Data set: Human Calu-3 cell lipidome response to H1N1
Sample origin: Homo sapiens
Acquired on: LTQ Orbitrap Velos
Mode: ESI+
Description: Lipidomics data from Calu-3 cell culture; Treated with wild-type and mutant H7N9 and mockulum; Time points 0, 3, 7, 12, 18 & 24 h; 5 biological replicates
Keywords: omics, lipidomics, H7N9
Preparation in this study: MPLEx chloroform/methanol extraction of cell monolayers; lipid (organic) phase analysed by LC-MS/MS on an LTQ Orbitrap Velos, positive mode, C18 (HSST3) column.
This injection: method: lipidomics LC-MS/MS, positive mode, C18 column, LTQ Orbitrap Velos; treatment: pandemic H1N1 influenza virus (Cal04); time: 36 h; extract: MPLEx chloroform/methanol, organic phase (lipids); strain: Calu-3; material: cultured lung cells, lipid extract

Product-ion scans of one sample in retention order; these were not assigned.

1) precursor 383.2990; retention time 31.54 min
323.221	1
341.230	1
365.315	1
383.297	100

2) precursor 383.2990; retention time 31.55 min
189.166	7
191.228	9
211.227	4
213.143	6
239.155	5
251.179	4
255.177	6
287.291	6
321.237	10
323.173	100
324.283	37
327.262	6
347.304	4
365.253	91
366.296	8

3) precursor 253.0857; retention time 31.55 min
95.084	13
108.925	44
109.100	10
114.035	4
116.967	34
123.116	8
125.095	6
126.935	15
132.961	19
135.114	4
137.130	6
147.115	6
150.954	18
168.982	100
193.000	19
195.033	59
211.028	9
229.921	31
235.128	7
235.166	10
235.200	8

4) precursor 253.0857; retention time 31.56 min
59.082	11
123.087	9
165.087	4
175.107	5
177.020	11
179.204	5
193.059	38
194.946	45
197.209	6
209.204	5
211.015	61
217.196	19
235.142	100
236.194	15

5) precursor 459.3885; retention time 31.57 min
116.974	8
132.005	5
134.000	42
134.984	12
158.000	25
173.030	5
175.026	100
192.939	8
193.036	4
347.136	7
401.243	7
403.197	6

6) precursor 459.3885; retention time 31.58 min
158.029	9
175.041	92
323.359	8
339.379	7
341.233	34
347.114	7
353.116	6
362.258	7
371.365	12
385.181	8
397.214	5
399.331	20
400.179	24
401.228	63
403.304	44
423.364	9
427.343	9
431.515	9
432.352	7
441.321	100
442.222	13
450.750	18

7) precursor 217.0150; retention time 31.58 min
111.043	2
114.090	2
115.049	1
138.991	1
155.068	7
157.095	3
158.010	1
158.946	1
173.079	5
174.969	1
175.983	1
177.006	3
187.002	1
199.095	1
217.015	100

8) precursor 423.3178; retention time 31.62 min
367.265	27
382.180	100
405.382	22
406.276	5
414.871	4

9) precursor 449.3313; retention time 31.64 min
109.079	8
267.111	6
271.999	7
293.353	6
323.049	7
329.324	8
345.324	6
346.318	5
347.255	7
350.357	7
374.215	8
389.346	11
393.252	31
403.241	19
404.400	9
405.207	17
406.181	12
407.368	14
417.461	9
431.313	100
432.247	18
433.165	11

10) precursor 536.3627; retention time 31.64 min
104.106	5
149.043	16
221.082	4
281.048	27
299.058	25
344.973	6
359.024	4
364.353	7
395.347	100
415.031	15

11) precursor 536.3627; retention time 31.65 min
281.085	5
395.367	32
503.102	7
518.423	100
519.179	24

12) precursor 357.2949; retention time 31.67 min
115.038	21
227.922	19
237.918	6
267.965	28
287.004	5
316.854	100
326.850	25

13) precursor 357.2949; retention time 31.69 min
115.081	13
163.088	15
226.182	12
235.194	13
245.222	56
253.175	11
254.311	23
258.102	21
260.269	16
265.174	13
267.210	46
272.171	12
275.195	19
278.216	11
279.312	11
283.189	45
312.355	16
313.372	18
315.171	27
328.194	25
339.275	100
340.196	57

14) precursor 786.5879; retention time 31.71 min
183.938	100
184.908	6
502.293	4
601.656	6
655.367	5
688.463	6
726.453	4
727.504	26
768.544	20
769.616	8

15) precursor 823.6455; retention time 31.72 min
99.990	6
116.917	5
184.071	100
339.019	7
379.775	8
380.470	7
401.876	6
423.317	13
439.062	7
445.267	6
565.611	8
621.578	7
628.020	6
640.498	10
682.505	9
683.866	7

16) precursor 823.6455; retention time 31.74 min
423.255	100
447.132	6
539.360	9
682.642	6
699.605	6
706.530	5
724.531	4
736.353	4
742.610	5
764.680	72
765.651	4
767.729	5
780.609	9
781.366	10
787.653	7
791.354	7
805.513	39
806.862	5

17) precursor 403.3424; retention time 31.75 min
175.084	4
176.088	4
255.176	4
257.236	5
258.192	6
272.334	7
273.247	5
343.355	5
357.355	5
365.369	9
366.348	31
367.345	58
383.333	4
384.351	60
385.352	100

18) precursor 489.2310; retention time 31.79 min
95.085	6
97.100	5
109.100	5
205.971	5
206.980	5
222.974	100
223.975	16
224.976	14
485.199	7
486.201	8
487.214	19
489.230	23

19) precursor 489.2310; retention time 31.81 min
263.260	8
341.261	9
342.328	8
367.384	8
377.217	17
389.183	11
401.031	74
429.294	15
431.162	24
433.290	12
445.459	12
446.255	9
458.021	19
463.398	19
470.403	37
471.455	79
472.271	12
480.424	14
485.329	18
486.450	11
487.258	100
489.230	94

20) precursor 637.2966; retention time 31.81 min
329.238	9
330.242	10
337.019	9
393.082	20
469.111	6
525.173	46
581.235	100
637.298	13

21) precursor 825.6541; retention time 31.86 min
423.321	59
424.294	100
425.284	57
766.561	11
807.622	5

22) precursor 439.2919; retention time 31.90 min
154.944	4
192.098	4
229.180	9
233.105	7
238.117	5
243.106	5
324.935	22
326.959	18
365.132	10
377.701	6
379.184	9
381.018	21
383.311	8
393.107	9
395.359	14
396.981	12
403.336	4
404.277	5
421.265	100
422.291	19
423.256	18
439.298	81

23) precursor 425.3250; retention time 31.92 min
123.065	4
195.083	4
233.220	5
279.271	6
287.156	5
295.189	11
305.263	4
309.057	5
313.311	5
322.314	5
323.375	6
327.289	5
340.217	6
341.403	7
365.274	14
367.282	25
369.251	14
382.398	10
383.461	9
384.332	100
407.306	80
408.383	29

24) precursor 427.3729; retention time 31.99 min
95.085	4
101.059	57
111.043	100
129.053	52
367.274	7
385.287	11
409.376	6

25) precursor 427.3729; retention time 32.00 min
111.071	4
129.032	12
269.145	100
287.154	23
367.368	8
409.306	10

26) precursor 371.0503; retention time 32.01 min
116.967	14
195.034	100
268.946	8
310.993	9
329.003	11
353.040	5
371.050	7

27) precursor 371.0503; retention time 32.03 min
111.073	4
129.007	25
146.948	25
194.962	18
241.083	29
259.101	96
268.218	7
268.934	5
294.957	9
310.961	11
313.123	7
328.932	100
353.085	41
354.995	61

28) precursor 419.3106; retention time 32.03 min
109.100	7
117.068	11
133.085	8
149.022	100
160.981	7
189.035	6
228.053	6
247.913	6
401.232	6
401.339	20

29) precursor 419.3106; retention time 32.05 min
85.094	11
127.055	54
149.043	17
275.108	100
293.136	44
359.261	4
377.291	5
401.320	45
402.312	12

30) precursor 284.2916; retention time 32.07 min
112.926	8
161.093	7
163.089	7
168.185	7
170.053	16
177.166	12
183.178	7
200.219	8
207.140	8
223.198	14
224.093	18
225.261	12
228.169	7
237.258	7
239.154	13
242.158	15
244.271	9
248.243	19
249.214	35
256.268	16
266.267	100
267.175	85

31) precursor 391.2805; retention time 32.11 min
71.099	10
113.042	60
148.936	75
166.938	15
261.000	85
279.075	100
373.208	5

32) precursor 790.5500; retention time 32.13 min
184.078	5
270.105	4
591.358	9
605.045	5
605.710	100
705.473	7
706.138	4
731.519	8
745.518	6
747.405	6
772.616	38
773.600	6

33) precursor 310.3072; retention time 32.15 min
150.958	5
165.096	6
193.106	4
253.258	6
254.100	5
268.294	4
275.264	39
292.273	14
293.233	100
300.803	6

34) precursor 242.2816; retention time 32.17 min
109.103	11
113.099	6
137.112	10
143.094	6
145.024	6
157.188	6
162.944	6
167.990	7
182.165	10
189.170	15
200.005	16
201.181	8
206.255	6
214.188	17
224.165	100
225.190	67

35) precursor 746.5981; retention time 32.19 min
183.996	100
193.034	5
463.235	8
504.268	6
547.371	9
561.479	7
605.528	35
624.426	9
703.627	7
728.486	32
729.390	15

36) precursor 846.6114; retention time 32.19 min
92.944	6
106.978	6
117.001	5
149.080	6
150.806	6
184.071	100
207.995	11
237.886	7
240.827	5
260.213	6
268.087	5
284.001	5
340.323	6
547.237	6
593.280	7

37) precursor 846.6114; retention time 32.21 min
286.039	5
445.224	5
462.180	5
524.460	5
541.045	7
562.432	5
564.408	9
661.712	100
710.615	5
722.857	8
726.457	6
745.660	9
759.587	16
785.465	5
786.523	9
787.617	16
792.598	5
802.620	11
816.370	5
826.659	12
828.640	64
829.513	15

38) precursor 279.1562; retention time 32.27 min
149.048	13
167.077	17
181.039	5
195.247	4
205.000	100
207.143	8
243.188	10
261.141	55

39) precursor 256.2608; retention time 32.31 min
121.141	4
123.151	6
128.113	10
139.107	5
140.165	4
192.244	5
196.136	7
200.059	9
210.087	7
214.106	11
220.107	15
221.116	14
224.235	8
226.042	13
228.204	6
238.164	100
239.241	70

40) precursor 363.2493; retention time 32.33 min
99.068	25
149.063	21
247.113	100
265.192	17
305.203	4
307.167	6
345.317	27

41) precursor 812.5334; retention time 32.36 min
207.902	80
454.277	5
530.616	6
605.621	84
627.592	44
696.879	5
700.208	4
714.653	52
725.586	100
727.124	6
728.045	4
734.792	4
749.001	6
753.570	33
769.108	12
794.542	12
795.628	7
797.663	8

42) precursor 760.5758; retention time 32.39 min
184.030	100
281.119	4
431.069	4
485.372	5
505.158	5
575.502	7
617.452	30
724.828	5
742.501	17
743.666	73
751.619	4
760.569	7

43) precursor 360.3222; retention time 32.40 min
105.069	34
119.084	4
122.095	63
268.296	3
320.850	8
360.323	100

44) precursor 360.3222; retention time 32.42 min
105.064	34
122.033	100
300.169	4
342.341	19
343.277	10

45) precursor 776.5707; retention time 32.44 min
183.910	52
185.029	9
255.289	8
279.297	6
353.289	8
385.264	13
494.276	7
529.289	7
562.228	8
591.670	97
615.338	7
635.563	19
655.632	9
677.966	8
678.601	11
689.577	12
717.606	12
732.604	9
733.504	19
735.302	7
744.506	17
758.631	100

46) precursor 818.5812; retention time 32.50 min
184.132	12
392.314	4
421.416	5
482.480	9
534.294	5
620.537	6
633.540	60
675.436	6
695.426	5
731.550	11
732.521	4
757.846	6
759.586	10
761.502	5
775.642	9
782.521	8
800.598	100
801.228	15

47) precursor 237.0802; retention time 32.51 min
116.967	78
134.977	10
195.034	100
237.081	7

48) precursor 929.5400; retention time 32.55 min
668.643	26
669.633	29
670.485	24
680.592	20
713.620	17
769.289	21
779.107	19
792.424	23
810.684	24
841.730	24
844.367	100
847.066	20
866.247	26
868.971	20
869.679	30
871.165	60
872.679	20
885.886	20
896.471	20
902.497	19
911.455	60
913.281	27

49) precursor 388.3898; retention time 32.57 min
268.271	5
325.340	5
328.095	9
330.150	5
347.246	11
370.268	23
371.265	100

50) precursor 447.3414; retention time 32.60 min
99.102	14
141.110	31
149.017	7
166.911	9
275.758	6
279.019	7
289.122	29
307.139	24
335.196	23
347.217	4
349.309	5
381.260	4
387.414	37
389.406	12
391.295	4
401.843	5
403.065	5
405.359	5
411.435	4
429.265	100
430.161	4
431.153	17

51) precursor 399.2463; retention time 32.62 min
128.971	4
199.056	12
255.130	36
273.122	6
299.103	100
381.191	9

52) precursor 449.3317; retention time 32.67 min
255.118	18
295.323	13
298.242	12
301.219	10
319.388	21
337.151	11
347.179	9
349.268	9
356.737	15
364.043	22
364.887	9
389.004	28
391.069	32
393.046	23
403.368	8
404.989	18
405.947	18
413.364	24
431.398	100
432.377	43
432.995	18
439.835	9

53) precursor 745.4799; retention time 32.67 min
117.068	22
163.110	6
184.071	100
185.074	9
193.099	29
219.171	59
745.475	5

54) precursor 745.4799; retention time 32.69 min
184.090	7
203.066	6
219.091	100
672.256	14
727.660	9
728.436	33

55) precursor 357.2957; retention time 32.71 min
115.038	36
227.923	14
267.965	33
287.004	5
316.855	100
326.850	25

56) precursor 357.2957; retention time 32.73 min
71.053	5
113.147	10
114.995	28
132.976	16
227.058	14
245.109	100
339.161	19
340.072	6

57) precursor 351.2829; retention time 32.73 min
95.084	20
109.100	18
123.079	9
123.116	11
128.952	7
137.131	8
143.940	6
149.131	8
151.146	8
189.174	6
227.923	12
263.032	9
333.234	8
351.284	100

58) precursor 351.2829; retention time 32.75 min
177.028	4
211.245	7
235.251	5
253.278	6
263.048	9
266.110	5
277.344	5
291.272	14
292.249	4
293.220	9
295.244	6
303.269	5
307.224	7
315.240	18
322.212	7
323.344	20
333.226	100
334.143	6

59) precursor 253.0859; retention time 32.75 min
95.085	12
97.100	6
108.925	69
109.101	12
116.967	49
123.116	10
126.936	17
132.961	22
137.131	6
138.992	5
150.954	17
150.972	6
168.982	100
193.000	16
195.034	38
196.168	10
211.028	7
229.921	60
235.144	5
235.161	6
235.202	13
239.916	15

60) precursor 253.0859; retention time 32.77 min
137.144	8
165.099	4
169.016	7
175.060	7
191.151	7
192.947	43
194.945	100
197.078	10
207.183	12
210.990	69
217.197	15
235.090	91
236.167	7

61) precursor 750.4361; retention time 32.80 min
152.005	4
184.071	8
185.075	1
185.091	2
219.171	6
241.153	2
314.107	21
370.169	8
532.271	19
588.333	2
750.436	100

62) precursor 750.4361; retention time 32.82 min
314.121	37
370.169	14
532.294	100
533.277	7
588.390	9

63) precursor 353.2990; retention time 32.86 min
95.085	10
97.100	5
100.075	2
107.084	2
109.100	10
111.115	3
116.967	6
121.100	3
123.116	7
135.115	2
137.131	5
149.129	2
151.147	2
156.137	3
163.147	2
229.921	2
265.137	2
274.964	2
282.157	3
330.912	2
331.914	2
353.300	100
